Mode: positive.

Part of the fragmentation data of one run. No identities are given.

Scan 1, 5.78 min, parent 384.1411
119.0346 2
121.0523 1
135.0635 1
136.0624 9
137.0457 1
137.0636 1
148.0608 6
149.0676 1
160.0621 1
162.0771 30
163.0812 3
188.0564 17
189.0601 2
192.0516 17
206.0687 5
216.0530 2
216.0571 1
234.0631 7
252.0722 100
253.0765 10
253.0979 2
253.1143 1

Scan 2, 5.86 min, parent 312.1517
85.0837 13
97.0971 11
100.0991 15
109.0867 12
110.0353 12
111.0331 13
112.1165 16
115.0318 11
121.0740 12
128.0891 11
132.0838 14
137.0935 12
145.0806 11
168.9368 11
168.9647 13
172.0831 11
178.1174 13
180.0677 16
180.0869 100
181.0736 12
199.0905 12
201.0327 11
205.0046 12
227.0933 12
237.0764 11
254.1068 20
260.0762 13
295.0055 12

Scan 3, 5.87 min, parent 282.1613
91.0547 12
94.0412 8
106.0649 12
109.0649 41
120.0991 8
121.0769 100
122.0293 16
130.0508 12
133.0726 8
135.0240 8
136.0639 11
136.0783 53
136.0901 14
147.0639 13
153.9588 10
159.0904 14
162.0436 14
162.0622 8
162.0923 14
173.0746 8
232.1088 68
233.0934 10
241.0896 14
249.0758 8
250.1182 9
253.1633 9
260.9459 8
280.1005 34

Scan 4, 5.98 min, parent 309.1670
85.0512 34
96.0440 44
98.9553 35
107.0482 41
116.9800 57
117.0585 34
120.0655 34
121.0808 34
130.0648 39
137.0684 35
150.0538 57
157.0733 41
161.1067 100
184.0832 43
186.9501 39
192.1430 39
215.8919 41
219.1000 41
229.0583 39
229.0954 37
230.1207 42
247.1534 43
255.0985 39
262.1045 41
265.7528 47
270.0247 37
290.0726 35
292.0627 37

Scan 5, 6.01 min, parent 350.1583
103.0545 20
115.0545 5
117.0570 5
130.0498 20
130.0652 28
130.0847 5
131.0515 7
131.0704 8
132.0823 6
144.0812 7
147.0769 10
158.0595 29
159.0657 20
160.0759 13
161.0860 6
175.0863 17
176.0692 11
186.0543 14
193.0956 8
203.0825 31
203.0978 5
204.0658 100
205.0730 28
221.0919 18
286.1198 7
287.1017 7
314.1118 5
332.1264 13

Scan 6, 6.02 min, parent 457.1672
130.0526 9
140.0221 49
143.0246 12
166.0318 31
166.0453 13
181.0488 9
182.0282 47
187.1029 15
195.0825 11
195.0974 9
208.0459 28
208.0644 13
213.0895 9
232.1056 20
244.0090 9
272.0889 9
273.1328 10
285.0573 15
310.2584 10
311.0670 10
328.0950 100
328.1037 86
330.0959 10
334.1607 11
382.1070 39
382.6950 9
383.1144 12
411.2822 12

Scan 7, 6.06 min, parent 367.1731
118.0603 16
118.0683 22
120.0815 13
130.0634 26
142.0689 11
143.0686 11
144.0811 56
146.0596 59
156.0814 26
170.0598 13
170.0797 10
170.0923 11
171.0622 14
188.0723 34
189.0791 13
205.1015 12
218.0665 20
229.0922 62
230.1181 13
247.1107 11
258.1186 36
276.1204 27
303.1375 26
331.1262 62
332.1116 50
333.1141 19
349.1371 100
350.1350 18

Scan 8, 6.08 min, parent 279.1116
91.0540 12
95.0029 15
105.0699 15
120.0806 16
136.0638 53
136.9529 43
148.9870 12
149.0230 100
153.9565 70
154.9665 19
158.9737 25
162.0405 61
173.0543 25
176.9855 54
177.9776 17
177.9820 26
177.9853 15
178.9978 16
195.0018 16
196.0008 19
197.0072 15
202.9997 33
205.0002 14
205.0150 36
219.0593 48
220.0581 14
225.1481 12
279.1083 51

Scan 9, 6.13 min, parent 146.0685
84.9609 3
85.0837 3
89.0381 24
89.0515 4
90.0472 13
91.0167 2
91.0542 56
92.0575 7
97.0096 2
102.0460 2
103.0552 2
104.0506 4
115.0533 12
115.0680 2
116.0480 4
116.0510 6
117.0558 48
117.0711 14
118.0647 100
118.0993 2
119.0659 12
126.0803 2
128.0530 3
130.0683 2
132.0433 2
142.0669 2
143.0737 25
144.0796 66

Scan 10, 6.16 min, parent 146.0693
88.0533 4
89.0391 33
90.0472 10
90.0551 7
91.0542 59
94.0412 3
102.0491 4
102.0630 4
103.0537 11
115.0535 21
115.0718 6
116.0594 6
116.0735 4
117.0171 3
117.0572 60
117.0692 15
118.0642 100
119.0545 4
119.0645 3
119.0729 3
119.0912 4
122.0378 4
128.0475 9
143.0700 24
144.0462 4
144.0803 74
144.1013 6
144.1107 5

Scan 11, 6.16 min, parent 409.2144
118.0648 10
130.0686 1
132.0807 5
142.0671 2
143.0744 1
144.0808 12
145.0828 1
146.0604 46
147.0627 4
159.0913 9
170.0596 8
188.0708 100
189.0728 13
205.0974 57
205.1141 9
206.1004 7
206.1358 1

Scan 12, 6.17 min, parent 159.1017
79.0508 8
79.0603 8
89.0335 13
89.0406 12
90.0447 19
104.0508 17
105.0540 8
106.9801 8
113.0473 8
114.9826 10
115.0542 57
115.0623 35
117.0571 47
118.0594 10
130.0645 100
131.0628 16
131.0741 9
132.0821 65
132.1049 16
133.0840 9
136.9484 10
140.0452 9
141.0520 16
142.0742 15
142.0979 8
143.0723 15
148.9748 9
157.0772 8

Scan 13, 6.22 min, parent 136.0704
105.0524 36
108.0627 30
109.8539 13
118.9810 27
119.0406 51
119.0963 27
119.1447 17
129.8624 15
136.0728 100

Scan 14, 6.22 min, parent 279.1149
118.9443 13
120.0982 21
121.0286 15
122.0582 27
123.0766 16
135.9458 17
136.9518 21
148.9894 19
149.0231 100
150.0316 13
150.0555 52
153.9550 28
154.9691 15
158.9755 13
171.0352 16
176.9831 67
194.9924 14
195.0117 13
195.1169 16
197.0126 13
201.0442 18
203.0161 19
203.9997 13
217.0965 26
219.0586 67
231.1109 15
236.0348 15
277.1138 15

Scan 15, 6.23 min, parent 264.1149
83.0597 17
91.0518 20
91.0722 17
103.0536 19
106.0668 19
114.0570 18
115.0926 20
116.0405 23
117.0585 19
118.9476 18
145.1396 22
154.1060 22
158.9804 19
159.9740 20
166.0444 18
170.9224 21
176.9731 17
184.0665 20
198.1283 19
202.0714 31
205.0922 18
212.1542 27
218.0792 17
219.1272 21
220.1004 17
238.0414 19
239.0723 18
262.1175 100

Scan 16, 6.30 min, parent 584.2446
86.0977 11
130.0480 19
147.0576 63
147.0700 27
149.0801 12
155.0796 31
170.0939 17
177.0342 18
197.1297 11
199.0753 12
215.1346 11
231.0450 100
232.0465 13
254.0593 11
325.1048 36
327.0948 15
349.1652 12
379.1054 12
418.4505 12
437.1602 13
454.1315 32
454.1476 59
456.1098 16
457.1482 14
509.1721 19
536.2777 14
566.1833 15
566.2013 12

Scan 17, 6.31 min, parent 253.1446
90.9977 28
93.0684 25
104.0584 27
107.0513 24
107.0737 50
112.0712 28
115.0542 67
116.0586 24
118.0760 27
118.0977 38
120.0739 24
120.0823 24
131.0548 27
146.0687 24
148.9841 29
155.9778 37
163.0674 26
176.0985 28
185.9322 49
191.0778 45
193.0852 100
193.0979 45
197.0373 26
206.0052 29
207.0745 25
210.0834 24
220.1299 26
232.1571 29

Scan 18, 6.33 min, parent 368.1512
106.0590 25
115.0565 23
128.0544 23
149.0037 43
160.0403 45
160.0813 38
174.0608 24
175.0882 100
187.1217 26
189.0701 26
232.0172 30
235.0865 30
236.9916 27
239.1244 26
269.1350 26
271.0672 29
278.1063 25
278.1370 26
278.1650 26
282.8827 28
309.9645 39
324.1157 26
324.1419 58
327.0491 27
327.1460 25
334.8214 32
364.1048 24
366.1693 44

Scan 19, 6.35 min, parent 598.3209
110.0748 81
111.0670 19
181.1106 16
184.0977 17
186.1180 18
209.0994 16
217.1534 15
223.1616 34
227.0794 16
250.9299 15
259.0625 16
262.1367 16
274.9624 15
278.9980 16
338.1506 50
339.1519 16
340.1422 16
354.0277 16
493.2744 16
508.8931 19
521.5269 19
525.0918 19
546.0530 16
546.5826 19
550.9684 22
555.2238 16
595.7529 18
598.3153 100

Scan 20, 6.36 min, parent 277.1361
115.0526 16
121.0280 13
122.0597 20
130.9800 10
147.9806 9
149.0096 18
149.0241 52
153.9532 10
158.9724 13
159.0885 7
163.9767 7
165.0648 9
176.9850 100
179.0005 26
185.1114 15
194.9974 20
195.9998 7
202.9977 26
204.0008 9
216.1224 13
217.1320 11
219.0578 9
232.1059 12
236.0216 11
236.0338 22
236.0509 10
261.0918 15
275.1970 7

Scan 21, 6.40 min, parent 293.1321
85.0498 11
91.0547 87
95.0639 10
114.0783 10
127.0491 16
135.0578 10
136.0745 51
147.0448 12
149.0204 15
149.1243 10
164.0208 10
165.0555 67
181.0179 12
182.0788 100
182.1005 42
183.0834 18
191.1170 37
202.0898 18
203.9516 10
205.1010 11
219.0886 12
224.9460 10
245.9954 11
246.0986 10
247.1203 18
254.1508 10
256.0775 12
291.1478 11

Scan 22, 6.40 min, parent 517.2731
110.0690 7
121.0742 35
121.0858 6
172.0972 7
175.0943 7
186.1040 13
209.1171 7
218.0770 6
232.1062 26
233.0858 17
233.1144 7
238.0414 8
250.1176 100
250.1449 18
251.1220 7
268.1328 8
275.0411 6
292.6857 6
298.1296 11
321.1131 7
351.1647 6
351.2048 6
376.0786 7
388.1933 10
462.5238 8
474.1251 6
498.5926 7
515.2784 7

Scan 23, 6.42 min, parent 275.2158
130.9786 17
130.9882 13
132.1031 13
136.0737 14
136.9523 30
144.1013 14
148.9935 12
150.0548 11
153.9559 23
159.0074 11
174.9912 45
176.9867 100
184.9857 13
198.1153 12
200.1091 12
202.9969 30
203.0519 12
216.0742 13
216.0989 19
216.1200 32
217.0857 18
224.1638 14
231.0598 13
231.1133 12
236.0483 29
250.9735 12
256.9847 14
259.1068 12

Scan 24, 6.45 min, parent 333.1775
84.0438 8
102.0568 3
129.0676 3
129.1034 4
130.0505 9
130.0607 4
143.0584 8
144.0656 13
145.0765 100
145.1023 4
145.1931 3
146.0812 10
157.0751 7
159.0807 4
169.0745 51
169.0869 10
170.0820 7
170.0986 6
179.0830 3
186.1062 3
186.7910 3
187.0860 27
187.1096 10
188.0941 3
204.1141 29
205.1166 6
271.1173 4
315.1459 6

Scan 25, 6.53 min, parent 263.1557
93.0699 41
100.9710 38
107.0387 44
115.0959 36
116.9618 72
118.0627 37
120.0783 100
126.0116 38
130.9812 72
141.9739 37
146.0040 38
153.9559 44
166.0799 40
166.0976 41
176.9853 38
183.9772 36
185.9855 53
190.0459 38
191.1111 71
196.0351 44
197.0588 42
199.1185 40
200.0007 45
219.0841 38
221.9872 40
222.0145 47
233.1191 36
251.9907 37

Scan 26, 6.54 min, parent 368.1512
84.0785 18
112.0890 18
114.0426 32
121.0555 20
123.0630 21
146.0225 20
146.0653 46
148.0790 25
160.0426 34
166.0849 32
174.0553 43
175.0538 21
175.0931 76
191.0793 18
194.1023 20
195.0760 18
203.0862 32
209.1060 18
224.9254 20
248.0814 20
249.0565 19
262.0886 22
279.1168 31
307.0445 31
307.1093 87
324.1266 100
324.1542 31
364.0113 20

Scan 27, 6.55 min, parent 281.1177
91.0532 12
118.9359 20
119.0502 11
121.0280 26
123.0444 11
136.0798 40
136.9448 11
136.9538 17
143.9764 10
148.0476 11
149.0227 93
153.9548 24
172.9477 11
177.9948 12
178.0193 13
185.0690 13
195.1488 11
197.9904 11
206.0690 11
218.0724 19
219.0672 14
220.0585 15
236.0875 12
237.0034 12
249.0396 11
263.0989 16
269.1350 13
279.0937 100

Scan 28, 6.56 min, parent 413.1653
117.0701 15
119.0361 15
136.0626 95
136.0755 15
147.0658 15
156.1117 16
162.0417 35
179.0523 15
186.1180 15
188.1053 30
194.0127 17
212.0985 15
222.0989 16
223.0261 18
229.0723 17
231.0086 17
235.1241 17
238.0910 16
243.0558 19
279.1054 18
281.0972 100
281.1121 57
282.0131 17
330.2294 16
338.1828 20
379.1367 16
406.2003 17
413.1702 24

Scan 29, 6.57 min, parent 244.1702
83.0496 15
84.0799 1
85.0284 100
86.0318 2
86.0537 1
89.0486 1
101.0596 16
116.0619 1
118.9593 1
120.0471 2
143.0466 1
145.0769 1
148.0718 2
149.9967 1
154.0889 2
159.9671 2
178.1807 1
184.1040 3
185.0809 64
186.0821 8
197.0201 1
197.0545 1
201.9823 1
202.0628 2
203.0367 1
214.0582 1
215.0717 1
225.0739 4

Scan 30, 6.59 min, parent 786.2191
97.0307 5
136.0609 21
136.0786 6
237.1448 5
348.0677 100
348.0951 17
349.0679 6
350.0754 5
364.1281 6
390.1398 7
396.0880 8
421.0922 10
426.1009 6
438.1101 7
439.0989 80
439.1402 8
439.2162 6
440.1003 13
570.2467 7
614.9916 6
652.0854 7
653.1085 8
679.6365 6
681.5335 6
691.6940 6
695.0397 7
708.0184 7
749.6771 6
